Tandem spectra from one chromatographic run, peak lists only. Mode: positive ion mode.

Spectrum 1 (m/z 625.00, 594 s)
545.3298(999), 319.2241(898), 279.0934(668), 98.9621(655), 201.0468(655), 84.9601(650),
100.0759(365), 399.2730(322), 301.0774(322), 227.2014(297), 100.9571(272), 124.0878(253),
321.2393(251), 546.3334(245), 501.3051(237), 124.9650(193), 283.2244(185), 371.1625(164),
229.1416(160), 320.2288(155), 69.9934(147), 95.0857(136), 91.0539(135), 567.3132(130),
337.2385(121), 280.0981(110), 355.2447(103), 327.2501(100), 126.9628(93), 475.3023(80),
516.4438(79), 333.2022(79), 81.0701(79), 109.1014(78), 99.9685(75), 400.2748(73)

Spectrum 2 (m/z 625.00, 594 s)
545.3290(999), 319.2242(877), 279.0941(672), 84.9604(669), 98.9616(622), 399.2725(591),
201.0466(561), 100.0763(413), 227.2014(323), 301.0764(297), 546.3350(258), 283.2249(240),
100.9574(237), 321.2399(228), 124.0878(205), 229.1431(181), 124.9646(180), 320.2271(180),
327.2506(163), 371.1626(156), 501.3054(151), 335.2194(125), 567.3145(117), 95.0855(116),
280.0970(113), 69.9930(112), 98.9841(108), 400.2747(107), 589.3566(98), 337.2382(98),
335.1915(88), 99.9696(87), 297.2397(86), 70.9911(85), 109.1011(84), 95.0499(79)

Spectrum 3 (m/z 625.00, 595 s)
399.2716(999), 319.2252(972), 545.3289(799), 279.0940(659), 98.9621(622), 84.9602(619),
201.0464(595), 100.0759(374), 227.2015(350), 301.0762(298), 124.0867(267), 327.2504(258),
321.2392(245), 100.9577(230), 546.3348(223), 400.2776(213), 69.9944(199), 229.1416(196),
124.9653(195), 320.2275(193), 589.3582(167), 371.1644(162), 335.2166(146), 91.0545(130),
283.2254(120), 280.0949(112), 81.0705(106), 95.0498(102), 95.0849(98), 98.9849(96),
567.3088(90), 337.2343(88), 333.2026(86), 311.2955(84), 109.1009(83), 503.3563(81)

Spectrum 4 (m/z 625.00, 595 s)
399.2724(999), 319.2241(663), 545.3300(473), 98.9619(470), 279.0934(451), 84.9601(426),
201.0466(419), 100.0759(263), 227.2018(262), 327.2502(230), 301.0758(225), 124.0879(196),
589.3569(196), 400.2756(195), 100.9575(165), 69.9935(154), 321.2385(152), 124.9652(132),
229.1408(123), 546.3328(121), 320.2280(116), 280.0952(104), 371.1622(103), 311.2948(101),
95.0853(95), 95.0499(87), 335.2160(82), 228.2334(80), 337.2354(69), 91.0533(69),
283.2243(68), 297.2377(62), 611.3400(61), 148.0864(59), 105.0703(58), 126.9612(54)

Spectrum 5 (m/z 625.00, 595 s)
399.2717(999), 319.2248(583), 279.0938(358), 84.9597(347), 98.9619(331), 201.0462(308),
545.3304(240), 227.2018(212), 400.2756(211), 327.2507(208), 100.0755(207), 589.3575(200),
321.2392(139), 301.0754(133), 124.0872(128), 100.9576(117), 320.2289(114), 311.2938(99),
371.1639(97), 229.1415(96), 324.3268(88), 124.9651(87), 228.2317(85), 91.0549(77),
69.9933(70), 546.3321(64), 590.3596(63), 337.2364(62), 611.3353(61), 457.2798(57),
304.3009(57), 126.9605(55), 280.0978(53), 333.2026(49), 95.0496(48), 95.0856(48)

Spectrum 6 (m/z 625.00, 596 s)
399.2714(999), 319.2236(559), 279.0940(357), 98.9616(309), 201.0468(307), 84.9599(291),
589.3568(246), 327.2506(219), 400.2763(215), 227.1998(179), 100.0756(169), 545.3289(167),
301.0758(147), 124.0871(120), 100.9572(117), 321.2384(117), 311.2936(111), 324.3254(103),
124.9655(102), 371.1637(90), 228.2307(87), 211.1112(86), 229.1402(82), 320.2259(81),
611.3381(67), 69.9936(66), 91.0552(62), 280.0968(57), 457.2776(55), 304.3007(54),
95.0493(52), 365.1457(51), 109.1016(50), 333.2046(49), 335.2198(48), 98.9847(44)

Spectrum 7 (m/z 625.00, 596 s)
399.2718(999), 319.2243(575), 279.0948(370), 84.9600(343), 98.9615(335), 201.0468(326),
589.3551(288), 100.0764(210), 327.2505(210), 400.2756(201), 227.2011(186), 211.1123(174),
301.0761(160), 324.3268(158), 321.2396(134), 545.3302(132), 124.0871(115), 320.2277(107),
228.2332(106), 100.9575(105), 69.9941(104), 124.9646(101), 311.2938(91), 611.3364(89),
229.1414(87), 371.1638(85), 341.2108(81), 590.3592(74), 91.0546(64), 304.3019(62),
335.2177(61), 95.0862(61), 95.0500(56), 280.0972(56), 457.2797(54), 98.9859(52)

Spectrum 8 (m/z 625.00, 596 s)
399.2722(999), 319.2251(779), 279.0946(444), 211.1127(423), 201.0471(405), 98.9617(387),
84.9600(385), 589.3555(354), 327.2511(267), 227.2012(234), 100.0763(227), 324.3275(193),
400.2762(190), 301.0763(182), 321.2390(175), 124.0867(167), 100.9571(156), 229.1424(138),
341.2108(138), 228.2328(137), 69.9945(123), 320.2290(122), 196.0890(120), 124.9644(117),
371.1628(110), 311.2963(100), 545.3297(97), 611.3402(95), 91.0554(95), 280.0994(88),
443.2970(87), 457.2798(86), 153.0704(85), 95.0857(79), 590.3577(76), 219.1017(76)

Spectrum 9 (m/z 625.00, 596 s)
319.2248(999), 211.1121(902), 399.2719(839), 279.0936(558), 98.9616(479), 201.0464(475),
84.9600(471), 589.3542(378), 327.2502(330), 100.0759(274), 227.2009(264), 301.0764(257),
196.0880(225), 324.3257(225), 443.2983(210), 321.2380(199), 341.2114(199), 320.2281(184),
400.2754(181), 100.9572(174), 124.0865(161), 371.1624(142), 229.1418(137), 228.2338(132),
311.2941(121), 124.9633(119), 219.1020(119), 212.1153(118), 69.9932(110), 153.0691(108),
611.3376(102), 91.0548(97), 152.0612(93), 95.0491(92), 95.0852(90), 168.0932(90)

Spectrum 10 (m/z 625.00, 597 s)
211.1120(999), 319.2246(802), 279.0939(411), 201.0469(363), 399.2715(360), 98.9617(351),
443.2984(351), 84.9600(348), 196.0883(286), 100.0758(221), 327.2504(210), 589.3542(200),
227.2013(189), 324.3260(182), 341.2111(177), 124.0874(161), 212.1161(157), 100.9574(152),
320.2284(148), 301.0755(144), 321.2388(142), 153.0707(123), 124.9643(102), 69.9942(100),
371.1622(97), 152.0624(91), 400.2766(85), 168.0946(84), 219.0999(79), 228.2332(79),
444.3034(75), 95.0492(73), 229.1400(73), 91.0545(67), 335.2214(63), 311.2966(63)

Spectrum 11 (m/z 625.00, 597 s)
211.1118(999), 319.2243(609), 443.2975(463), 279.0938(283), 196.0889(274), 98.9616(267),
84.9601(264), 201.0466(242), 399.2723(175), 212.1156(157), 100.0761(154), 227.2007(139),
327.2510(130), 301.0762(129), 153.0693(128), 320.2276(120), 589.3562(114), 341.2115(114),
444.3004(108), 124.0877(104), 100.9570(102), 124.9649(100), 321.2373(94), 324.3264(90),
69.9943(87), 152.0625(81), 168.0923(80), 95.0502(76), 193.1031(65), 371.1608(63),
219.1014(62), 105.0699(58), 229.1411(58), 95.0856(50), 165.0701(49), 280.0980(49)

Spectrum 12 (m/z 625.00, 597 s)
211.1124(999), 443.2984(632), 319.2248(556), 196.0889(251), 279.0950(249), 201.0473(242),
98.9623(233), 84.9600(229), 100.0762(142), 212.1153(136), 444.3025(133), 227.2015(129),
153.0703(120), 100.9575(111), 320.2272(102), 301.0759(102), 168.0939(96), 124.9651(96),
321.2386(89), 589.3575(84), 341.2113(83), 152.0623(83), 124.0875(79), 327.2494(75),
229.1426(67), 399.2728(66), 324.3269(60), 105.0698(59), 95.0492(56), 193.1030(55),
69.9938(53), 95.0863(50), 167.0865(48), 526.2816(45), 165.0714(43), 335.2196(43)

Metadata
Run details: run type: pooled QC; method: UPLC T3 column, positive mode, Q-TOF DIA
Study: CoverCrop RootExudates LCMS/MS DIA
